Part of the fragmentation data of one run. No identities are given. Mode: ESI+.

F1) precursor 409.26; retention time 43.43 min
82.73,40
123.41,39
135.00,38
136.00,43
143.16,40
184.07,70
221.17,61
264.26,70
270.97,41
304.41,48
307.38,42
319.29,39
399.33,39
409.26,100

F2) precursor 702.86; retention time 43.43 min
184.08,29
185.07,37
226.95,100
267.12,30
294.94,50
339.29,56
362.93,40
430.91,69
431.91,31
561.53,39
633.45,55
698.53,30
699.00,28
700.46,40

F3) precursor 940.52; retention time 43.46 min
104.11,29
146.98,33
402.92,33
438.23,30
591.42,37
632.48,31
694.47,52
804.54,100
805.55,36
806.65,31
809.50,31
817.46,48
840.56,41
869.52,45

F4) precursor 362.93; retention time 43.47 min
158.96,47
184.07,21
226.95,100
226.98,16
259.07,21
261.02,17
268.06,17
293.10,16
360.33,17
360.38,17
361.13,24
361.24,26
361.29,17
361.33,17

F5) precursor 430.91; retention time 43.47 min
90.98,16
115.18,17
129.31,20
149.48,18
158.97,16
226.95,100
227.96,23
395.67,17
428.30,45
428.42,17
429.31,16
429.38,18
431.17,21
431.25,17

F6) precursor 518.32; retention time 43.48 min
88.62,30
130.16,30
135.00,27
159.06,47
188.10,33
479.78,31
510.72,25
516.35,59
516.50,26
516.62,30
518.32,100
518.33,49
518.39,41
518.51,28

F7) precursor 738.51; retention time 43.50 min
46.66,43
74.53,58
121.63,43
184.10,66
187.14,48
247.83,52
311.26,61
556.47,71
597.48,58
598.50,53
694.26,55
735.50,100
736.47,49
736.49,46

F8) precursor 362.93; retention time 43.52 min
47.28,25
70.57,27
158.96,80
159.97,34
226.95,100
227.00,27
293.24,25
306.16,24
352.30,30
360.36,36
361.23,23
361.36,27
363.14,23
363.28,33

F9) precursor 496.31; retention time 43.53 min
62.89,21
71.78,19
108.05,23
158.97,18
210.11,18
226.95,45
362.93,27
387.22,20
460.27,19
494.27,18
494.56,20
494.63,19
496.31,100
496.64,19

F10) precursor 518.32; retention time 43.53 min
124.07,23
158.96,21
324.44,18
334.29,23
351.16,18
352.77,24
430.34,19
443.23,18
451.34,20
464.33,18
515.36,64
516.35,63
518.32,100
518.36,27

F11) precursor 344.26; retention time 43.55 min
176.35,43
184.88,24
185.27,23
208.78,23
240.27,30
264.27,28
283.18,27
298.26,26
327.22,25
341.80,30
344.12,30
344.19,30
344.26,100
344.30,38

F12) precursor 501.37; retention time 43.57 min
123.04,5
158.97,7
186.07,6
195.97,5
226.68,6
226.95,13
291.05,5
317.32,6
337.44,6
362.93,9
434.32,5
466.31,5
501.17,5
501.37,100

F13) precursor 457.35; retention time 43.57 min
95.12,8
100.50,11
121.39,9
172.11,16
205.12,9
211.10,11
241.07,10
249.08,11
320.15,9
343.28,10
388.23,9
455.21,9
455.33,9
457.35,100

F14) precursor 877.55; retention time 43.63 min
101.38,40
146.98,85
198.08,44
226.95,52
672.50,51
693.47,67
694.47,100
805.55,56
809.62,44
810.56,45
810.64,50
829.55,41
877.56,86
877.69,43

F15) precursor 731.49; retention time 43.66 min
156.28,17
184.07,100
308.45,16
413.23,15
495.28,16
590.58,15
663.59,15
668.59,17
687.44,15
727.52,15
728.41,14
729.51,18
731.50,81
731.56,24

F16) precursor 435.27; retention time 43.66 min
195.17,18
227.49,24
233.08,23
270.24,17
273.23,18
274.07,16
280.28,18
353.28,19
367.32,22
368.19,22
368.40,17
433.17,17
435.27,100
435.35,19

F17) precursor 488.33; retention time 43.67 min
133.09,24
221.14,33
333.29,29
352.91,25
387.31,41
445.26,24
450.18,30
477.85,45
486.35,28
486.38,37
488.18,38
488.23,26
488.34,100
488.64,40

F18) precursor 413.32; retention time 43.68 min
137.11,5
147.76,4
182.97,5
195.23,5
323.34,5
347.21,6
371.30,4
393.75,4
394.97,5
411.17,5
411.31,4
413.27,17
413.32,100
413.38,16

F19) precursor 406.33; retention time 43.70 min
75.70,21
162.11,21
184.07,37
185.07,22
262.24,22
264.28,23
308.25,26
341.20,21
342.73,21
360.32,66
367.35,27
398.84,27
406.27,24
406.33,100

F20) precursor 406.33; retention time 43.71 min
125.00,27
163.83,29
166.07,34
173.01,39
184.07,72
185.07,30
245.03,30
268.69,28
270.98,28
360.33,54
368.40,28
404.40,38
406.32,100
406.36,47

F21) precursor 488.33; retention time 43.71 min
187.04,15
221.00,17
226.94,18
285.15,15
297.12,12
333.19,16
363.63,14
373.21,15
406.32,13
417.16,19
430.89,15
485.35,17
486.42,15
488.33,100

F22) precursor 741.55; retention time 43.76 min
146.98,63
184.07,100
226.96,41
311.28,39
319.94,44
558.48,41
560.50,48
597.48,94
599.51,48
605.56,64
738.49,43
739.51,41
741.48,37
741.55,77

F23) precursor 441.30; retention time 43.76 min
228.96,35
327.65,25
329.23,30
346.60,28
375.33,29
392.03,32
402.29,31
438.46,39
438.81,42
439.22,32
439.32,32
439.38,23
441.29,80
441.32,100

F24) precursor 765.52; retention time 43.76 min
56.54,46
103.05,40
107.09,40
136.29,45
184.07,95
189.16,41
226.95,51
514.44,46
628.54,44
629.54,51
697.55,56
762.59,57
763.51,63
765.51,100

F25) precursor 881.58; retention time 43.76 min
109.10,44
146.98,62
147.01,48
207.99,45
248.13,45
332.71,38
696.50,40
702.87,45
743.52,45
750.54,50
828.53,52
877.53,100
878.55,38
881.57,70

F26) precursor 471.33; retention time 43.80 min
57.61,32
110.42,30
137.02,26
152.09,25
187.04,26
197.97,25
218.92,28
265.97,23
368.94,23
403.26,27
406.32,30
468.79,34
469.32,50
471.33,100

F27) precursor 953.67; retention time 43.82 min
158.97,38
184.08,37
211.13,41
549.47,37
726.58,61
746.90,40
757.49,40
828.55,55
829.56,45
882.21,37
896.52,51
897.54,67
950.63,42
953.66,100

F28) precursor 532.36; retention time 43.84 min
135.00,9
138.98,11
160.22,10
227.19,10
302.22,11
401.42,14
463.39,11
521.87,10
524.60,9
529.40,10
529.80,10
530.42,10
532.08,12
532.36,100

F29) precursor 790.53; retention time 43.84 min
143.02,17
146.98,23
164.01,22
184.07,100
498.90,19
607.47,49
725.56,27
726.59,35
753.56,25
786.52,21
787.66,36
788.50,21
788.61,21
790.54,33

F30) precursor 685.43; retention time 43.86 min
121.10,9
256.97,8
265.97,8
298.75,9
350.72,10
465.21,10
547.09,10
574.40,8
615.51,9
617.51,14
618.52,11
621.40,9
683.92,9
685.43,100

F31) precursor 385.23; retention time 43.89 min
135.12,39
169.07,33
251.24,28
264.28,39
282.31,34
325.21,31
338.34,27
339.35,41
351.30,28
351.65,46
382.31,29
383.28,70
385.24,100
385.29,41

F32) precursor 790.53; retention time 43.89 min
125.00,15
184.07,100
317.19,15
542.49,18
543.50,19
667.48,18
725.56,21
726.55,22
753.51,15
778.55,16
782.48,20
788.54,17
788.67,25
790.53,48

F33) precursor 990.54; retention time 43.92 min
157.08,47
234.15,43
493.63,41
595.46,39
615.52,49
672.49,40
725.55,47
768.48,46
854.57,69
855.55,100
855.58,55
897.55,40
925.59,40
990.62,41

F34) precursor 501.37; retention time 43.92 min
110.00,28
158.96,24
185.16,33
195.00,27
198.97,25
226.96,58
254.15,34
432.36,23
433.19,27
435.26,37
438.32,34
465.31,25
467.80,27
501.38,100

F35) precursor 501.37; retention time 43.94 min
59.74,27
145.06,27
188.11,34
226.95,60
322.48,27
353.28,27
362.93,40
368.30,29
386.22,31
413.32,34
499.31,27
499.39,48
501.37,100
501.43,40

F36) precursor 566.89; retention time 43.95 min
65.31,26
142.94,28
151.49,30
158.96,53
171.04,37
184.39,32
200.79,26
226.95,100
362.93,56
430.91,26
530.37,30
532.35,41
532.40,30
563.37,45

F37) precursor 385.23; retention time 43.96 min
120.11,26
163.02,25
171.01,23
287.13,25
301.46,25
310.00,26
334.17,19
338.34,14
351.69,18
382.52,16
383.28,27
383.33,29
385.23,100
385.31,19

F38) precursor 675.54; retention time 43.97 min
166.12,19
184.07,100
184.60,17
226.95,13
272.51,16
356.62,17
510.84,16
528.25,15
605.53,15
672.46,16
672.52,15
672.61,15
673.76,17
675.54,38

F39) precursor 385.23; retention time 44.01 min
77.20,18
97.12,36
171.00,25
187.15,23
205.52,29
254.07,21
256.14,23
284.24,22
288.57,22
313.18,19
339.33,18
383.27,68
383.31,23
385.24,100

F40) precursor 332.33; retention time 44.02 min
123.11,21
129.99,28
138.04,17
153.86,22
160.11,21
161.02,27
163.56,16
199.09,34
240.27,52
274.10,24
307.12,22
311.63,26
330.23,23
332.33,100

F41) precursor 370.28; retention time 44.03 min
56.06,32
109.10,32
120.08,32
141.08,32
173.10,29
205.08,34
210.60,27
243.14,30
290.28,28
324.32,28
368.29,30
368.33,55
368.60,32
370.28,100

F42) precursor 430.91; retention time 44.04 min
158.96,37
190.08,23
190.57,30
226.95,100
226.99,25
298.35,22
311.31,23
338.33,20
362.93,22
389.33,22
428.37,27
429.31,31
430.76,31
431.31,22

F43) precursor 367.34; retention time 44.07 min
108.09,68
135.11,72
147.11,95
148.34,100
162.14,80
209.07,78
211.16,70
215.18,70
227.18,87
227.20,77
255.22,72
266.27,70
268.43,68
367.33,93

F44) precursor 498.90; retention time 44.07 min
158.96,22
226.95,100
297.08,21
335.28,22
362.93,40
373.72,27
430.91,21
431.28,28
450.37,25
466.84,30
495.09,28
496.82,23
497.31,21
499.25,26

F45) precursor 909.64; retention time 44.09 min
430.88,20
542.49,26
654.62,30
725.54,26
794.55,29
810.67,20
826.53,21
828.55,25
829.55,21
854.57,29
896.55,31
907.61,23
909.55,21
909.64,100

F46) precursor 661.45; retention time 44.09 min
120.10,21
233.18,23
264.27,21
472.30,22
521.44,22
566.89,24
591.49,24
604.39,21
657.55,26
658.37,24
659.02,23
659.42,21
661.45,100
661.52,31

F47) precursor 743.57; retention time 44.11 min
125.00,33
154.31,35
166.03,43
224.62,33
403.27,34
535.47,47
559.47,46
559.51,36
560.51,49
682.47,52
726.23,42
740.51,58
741.55,94
743.56,100

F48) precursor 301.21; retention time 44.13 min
90.80,20
138.09,12
138.96,18
144.72,20
202.31,22
212.24,14
239.62,7
264.14,16
299.23,22
301.00,14
301.13,22
301.21,100
301.24,16
301.34,5

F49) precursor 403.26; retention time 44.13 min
102.18,23
129.98,34
158.97,24
169.08,27
178.09,27
213.12,32
263.23,25
288.63,23
299.90,31
301.23,28
338.25,30
341.35,24
345.90,23
403.26,100

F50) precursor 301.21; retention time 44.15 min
72.15,19
80.21,22
91.05,25
112.16,19
181.71,19
225.52,19
226.12,23
234.89,20
245.18,22
250.90,21
252.23,26
299.12,22
301.21,100
301.28,28

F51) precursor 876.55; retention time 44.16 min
45.71,38
146.98,61
558.51,41
681.74,43
693.49,51
694.49,42
806.65,62
809.64,44
828.52,83
828.56,50
854.55,54
873.77,44
876.54,100
876.59,75

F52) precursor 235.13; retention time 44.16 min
92.05,30
164.13,22
173.52,4
177.11,34
197.88,15
210.90,18
212.02,33
231.10,25
235.13,100
235.15,21
235.16,27

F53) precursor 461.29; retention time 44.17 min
107.08,15
135.10,9
251.08,9
322.51,10
379.28,14
395.27,22
401.25,11
402.30,11
444.08,10
446.31,9
459.33,9
461.24,10
461.29,100
461.39,10

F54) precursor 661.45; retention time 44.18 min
57.98,37
184.08,37
309.26,33
489.84,38
574.93,28
589.47,29
592.50,32
657.45,31
658.36,33
658.90,38
659.37,46
659.83,39
661.29,29
661.45,100

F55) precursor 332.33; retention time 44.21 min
66.57,34
104.42,25
151.21,24
181.63,16
219.11,25
235.68,10
240.26,29
243.16,27
284.29,20
291.16,18
330.31,11
332.11,18
332.23,37
332.33,100

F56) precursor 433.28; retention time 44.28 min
73.70,27
172.08,30
188.11,49
216.14,30
231.15,27
231.18,27
301.21,27
315.11,27
349.17,33
375.20,38
376.22,37
418.28,26
433.24,26
433.29,100

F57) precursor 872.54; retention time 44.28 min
146.98,100
147.01,32
296.09,32
621.47,55
645.47,34
693.49,65
745.49,42
804.55,39
809.65,32
812.46,42
855.55,33
870.54,50
870.65,34
872.54,84

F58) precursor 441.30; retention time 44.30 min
158.03,40
159.15,23
276.25,24
315.15,17
328.14,30
333.22,25
373.15,40
399.26,13
403.34,32
424.95,45
439.19,25
439.30,40
441.25,25
441.30,100

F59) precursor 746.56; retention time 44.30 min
179.17,48
184.07,100
209.13,59
267.27,73
372.17,48
452.28,61
560.50,59
606.55,56
709.37,66
725.55,55
742.54,55
742.93,50
743.58,59
744.54,49

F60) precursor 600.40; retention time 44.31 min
104.11,52
146.98,53
154.09,48
167.72,91
229.00,69
265.25,59
541.32,79
556.34,53
561.41,49
597.54,62
597.61,49
598.42,100
598.87,51
600.32,51

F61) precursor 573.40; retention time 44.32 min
104.11,15
105.10,16
184.07,14
189.13,16
191.10,14
238.84,12
385.25,12
395.30,16
438.36,13
570.35,14
571.38,13
573.40,100
573.50,12
573.56,21

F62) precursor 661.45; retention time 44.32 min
184.07,25
205.19,23
237.15,23
310.30,28
385.18,29
439.20,24
570.24,23
600.58,23
645.57,22
657.40,27
659.47,26
661.45,100
661.49,40
661.58,32

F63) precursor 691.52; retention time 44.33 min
121.10,27
175.14,25
184.07,100
264.26,40
324.85,25
428.71,28
547.46,34
687.69,25
688.47,25
689.52,32
691.38,39
691.46,44
691.47,26
691.54,45

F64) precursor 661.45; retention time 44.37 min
148.11,21
264.28,25
301.22,27
360.33,22
493.64,20
522.46,27
548.44,19
591.49,22
592.49,26
615.52,21
658.90,24
659.55,45
661.44,100
661.58,29

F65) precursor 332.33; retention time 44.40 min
91.06,37
111.11,30
230.90,31
231.49,29
236.05,30
240.24,42
240.26,36
263.93,28
265.04,27
280.94,30
292.25,28
332.11,30
332.29,30
332.33,100

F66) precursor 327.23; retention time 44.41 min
51.11,5
51.98,24
140.02,24
164.53,29
238.62,26
282.14,39
325.15,28
325.28,32
325.33,34
327.14,33
327.23,100
327.26,33
327.58,17

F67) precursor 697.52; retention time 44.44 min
110.75,28
146.12,36
184.07,100
264.68,32
324.21,28
327.24,33
350.55,29
514.45,31
567.37,27
693.46,32
694.45,34
694.52,41
695.15,28
697.54,58

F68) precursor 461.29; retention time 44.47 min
90.98,18
137.74,14
139.03,12
234.10,14
314.28,13
386.20,14
394.48,16
395.28,100
396.27,25
401.26,17
447.21,14
459.26,24
459.73,12
461.29,43

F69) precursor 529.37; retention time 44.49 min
184.08,23
327.23,19
329.23,21
370.29,24
395.21,21
443.35,21
510.42,19
515.20,24
525.26,25
526.28,31
526.31,23
526.34,21
529.38,100
529.47,19

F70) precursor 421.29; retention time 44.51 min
124.36,23
171.41,14
184.09,13
233.15,16
304.46,20
328.00,13
339.28,14
352.24,14
363.28,16
405.26,11
405.37,16
419.29,16
421.23,16
421.29,100

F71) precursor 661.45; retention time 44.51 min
115.21,18
218.17,20
403.19,18
440.13,18
535.40,18
552.22,23
591.49,17
628.57,19
644.60,20
658.41,19
658.47,18
659.40,18
661.35,17
661.45,100

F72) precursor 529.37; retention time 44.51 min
133.09,15
194.11,11
261.05,12
270.08,16
275.12,17
327.23,15
375.79,12
388.33,13
395.30,13
401.31,13
464.21,11
489.32,16
526.32,17
529.38,100

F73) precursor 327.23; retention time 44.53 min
164.20,10
189.52,11
191.03,11
215.05,11
220.54,9
228.91,9
238.91,11
241.21,11
248.90,9
280.93,14
292.19,9
325.24,9
327.23,100
327.39,14

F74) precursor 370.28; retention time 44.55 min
81.81,26
93.53,30
111.17,24
135.08,42
136.37,28
175.15,24
257.15,25
267.28,28
268.13,27
288.21,24
327.23,30
368.42,35
370.28,100
370.39,29

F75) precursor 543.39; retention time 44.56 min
125.88,30
131.06,36
149.04,33
159.56,35
281.25,35
390.58,41
402.33,33
405.27,38
522.72,30
540.84,55
541.37,36
543.27,47
543.39,100
543.48,35

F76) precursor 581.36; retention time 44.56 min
125.00,23
205.17,26
327.22,50
395.40,25
435.28,27
437.27,17
521.31,18
529.38,20
577.43,17
578.42,21
579.41,17
581.28,17
581.36,100
581.46,18

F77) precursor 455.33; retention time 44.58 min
124.34,32
126.20,28
270.64,30
289.09,32
317.19,25
385.24,30
391.34,24
395.21,21
402.24,24
422.92,29
453.33,24
455.25,27
455.33,100
455.40,26

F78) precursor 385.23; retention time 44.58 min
105.56,19
113.03,32
140.06,20
165.82,22
235.57,25
304.04,22
309.15,21
363.23,27
370.28,22
383.28,37
385.24,100
385.27,32
385.30,34
385.43,35

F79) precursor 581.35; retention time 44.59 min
116.03,32
132.05,41
171.06,39
268.30,28
283.27,33
286.28,43
337.14,25
385.21,30
409.28,25
451.24,34
578.42,28
579.33,34
579.68,28
581.37,100

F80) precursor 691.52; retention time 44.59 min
95.08,26
127.54,30
137.13,30
184.07,100
184.09,36
249.11,28
483.79,39
567.36,28
688.50,28
689.44,52
689.49,54
689.61,28
691.46,88
691.52,83

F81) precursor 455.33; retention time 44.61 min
154.56,29
287.02,19
301.92,25
362.16,23
411.59,39
415.22,24
415.30,21
440.43,21
453.21,37
453.26,23
453.33,25
453.45,24
455.25,31
455.33,100

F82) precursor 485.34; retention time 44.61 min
197.08,28
205.11,24
264.05,20
266.42,33
360.29,23
417.13,21
420.48,27
421.29,49
421.34,23
458.34,28
482.48,22
483.28,21
485.26,31
485.35,100

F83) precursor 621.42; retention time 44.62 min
184.07,39
236.26,39
253.15,48
291.10,40
336.19,42
340.36,37
491.36,40
556.48,44
618.44,47
619.32,71
619.41,82
619.42,42
619.48,54
621.42,100

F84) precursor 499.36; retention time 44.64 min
99.65,48
147.12,27
234.51,28
273.12,31
328.23,33
398.11,40
457.32,37
476.39,34
497.33,69
497.38,50
497.42,27
499.05,28
499.37,100
499.50,31

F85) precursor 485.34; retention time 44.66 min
136.04,20
177.09,16
198.09,17
226.05,19
323.18,17
351.66,20
360.28,17
380.23,18
421.30,41
466.33,17
483.36,27
485.05,15
485.28,25
485.35,100

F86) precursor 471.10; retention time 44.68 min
68.17,36
116.05,82
172.12,61
173.12,33
177.55,34
267.58,25
302.51,34
442.20,25
465.09,25
469.37,27
469.41,37
471.10,100
471.10,65
471.33,40

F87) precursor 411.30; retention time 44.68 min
187.06,31
204.09,27
254.99,30
301.14,26
309.28,28
320.31,29
327.62,35
329.13,43
371.21,38
409.15,32
409.21,34
409.32,36
411.31,100
411.45,35

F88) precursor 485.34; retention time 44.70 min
146.26,33
201.15,32
284.21,30
421.29,74
421.35,31
425.29,30
442.35,33
474.93,33
483.36,27
483.39,100
485.24,29
485.30,46
485.34,69
485.39,61

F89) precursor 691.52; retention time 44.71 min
159.52,17
184.07,100
185.08,19
188.20,19
243.12,18
569.75,16
658.35,18
688.48,27
689.45,28
689.55,16
690.00,16
691.46,56
691.53,56
691.63,19

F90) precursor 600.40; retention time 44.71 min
58.55,81
89.56,71
146.98,87
181.10,90
230.99,68
235.15,68
287.06,71
327.23,71
463.22,73
486.71,79
597.72,69
598.39,73
600.30,71
600.39,100

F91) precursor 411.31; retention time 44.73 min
117.04,36
141.08,32
184.09,29
249.18,23
297.97,23
327.22,25
365.24,26
373.25,31
406.12,23
409.32,22
409.35,37
411.16,30
411.21,32
411.30,100

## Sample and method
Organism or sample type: Mus musculus
MS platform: maXis
Study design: Mass spectrometry of mouse samples from a maternal immune stimulation model of autism. Samples cover feces, intestine, cecum, brain and serum, plus plant feed and control runs.
Material: intestine
Study: Autism MIA mouse model 20140808
Keywords: proteomics
Repository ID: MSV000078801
